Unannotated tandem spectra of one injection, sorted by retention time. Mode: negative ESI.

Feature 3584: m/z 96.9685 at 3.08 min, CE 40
[78.958, 999]
[79.956, 91]

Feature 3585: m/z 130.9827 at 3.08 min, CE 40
[74.910, 253]
[102.987, 999]
[115.919, 489]

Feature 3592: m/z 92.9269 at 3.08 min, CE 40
[56.077, 174]
[80.107, 136]
[92.927, 999]

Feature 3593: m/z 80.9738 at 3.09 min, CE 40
[59.882, 999]

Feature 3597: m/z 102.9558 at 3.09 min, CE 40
[64.595, 901]
[74.992, 999]
[79.535, 851]
[80.059, 784]

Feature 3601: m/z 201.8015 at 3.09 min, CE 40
[54.912, 29]
[123.877, 70]
[129.004, 262]
[156.998, 325]
[164.835, 999]
[164.865, 42]
[166.833, 411]
[201.801, 819]

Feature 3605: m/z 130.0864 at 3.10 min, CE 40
[88.039, 132]
[102.987, 220]
[118.885, 60]
[130.086, 999]

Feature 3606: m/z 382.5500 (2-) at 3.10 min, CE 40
[70.237, 24]
[71.013, 68]
[78.958, 324]
[96.968, 26]
[101.793, 22]
[107.036, 28]
[110.976, 25]
[115.003, 139]
[134.046, 999]
[134.070, 33]
[135.049, 68]
[158.925, 45]
[162.078, 73]
[206.069, 347]
[250.059, 31]
[266.090, 59]
[315.022, 42]
[357.091, 30]
[382.553, 28]
[588.528, 31]
[594.612, 27]
[654.914, 26]

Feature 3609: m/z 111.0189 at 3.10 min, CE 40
[63.996, 146]
[81.760, 126]
[88.859, 155]
[100.353, 163]
[111.019, 999]

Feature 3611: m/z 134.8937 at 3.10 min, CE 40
[65.013, 57]
[69.067, 31]
[82.905, 35]
[92.024, 806]
[93.028, 37]
[99.924, 65]
[134.894, 999]

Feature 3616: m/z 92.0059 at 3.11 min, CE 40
[56.316, 759]
[57.666, 999]
[72.555, 730]

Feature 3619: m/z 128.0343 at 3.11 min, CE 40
[68.634, 102]
[77.405, 99]
[128.034, 999]

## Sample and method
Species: Homo sapiens
Mass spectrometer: Thermo Q Exactive HF-X Orbitrap
Preparation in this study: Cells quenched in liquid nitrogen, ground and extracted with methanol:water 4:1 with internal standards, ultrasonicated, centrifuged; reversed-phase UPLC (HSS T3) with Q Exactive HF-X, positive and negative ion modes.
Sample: material: gastric cancer cells; method: negative ion mode; strain: SNU-668 Erastin-resistant; genotype: ESRP1 knockdown (shRNA); chromatography: Reversed phase; ACQUITY UPLC HSS T3 (100 x 2.1 mm, 1.8 µm)
Project: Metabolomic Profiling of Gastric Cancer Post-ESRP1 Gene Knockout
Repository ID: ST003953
